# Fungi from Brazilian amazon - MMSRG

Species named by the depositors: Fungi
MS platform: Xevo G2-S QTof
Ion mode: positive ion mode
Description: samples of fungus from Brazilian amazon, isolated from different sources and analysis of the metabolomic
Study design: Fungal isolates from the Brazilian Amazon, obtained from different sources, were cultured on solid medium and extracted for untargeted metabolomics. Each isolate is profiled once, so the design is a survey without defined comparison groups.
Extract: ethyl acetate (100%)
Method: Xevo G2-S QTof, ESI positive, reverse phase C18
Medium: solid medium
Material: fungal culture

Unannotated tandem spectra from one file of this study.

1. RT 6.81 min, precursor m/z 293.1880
Low abundance (up to 5%):
106.0710 107.0541 134.0651 151.1170 179.1136 205.1669 215.1515 219.1089 219.1460 229.1658 233.1622 248.1840 257.1639 275.2126 276.1779
Less abundant (5 to 20%):
247.1786 275.1742
Abundant (over 20%):
293.1865

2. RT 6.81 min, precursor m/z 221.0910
Low abundance (up to 5%):
123.0511 137.0668 150.0748 161.0677 165.0989 167.0421 175.0817 179.0759 189.0606 193.0976 205.0603 207.0658 207.0724
Less abundant (5 to 20%):
178.0709 206.0672
Abundant (over 20%):
221.0916

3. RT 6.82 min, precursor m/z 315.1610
Less abundant (5 to 20%):
106.0715 107.0905 144.0504 204.0766 249.0689
Abundant (over 20%):
107.0549 134.0663 135.0690 135.0865 162.0633 163.0661 216.0757 217.0789 230.0565 230.0910 231.0593 231.0961 242.0924
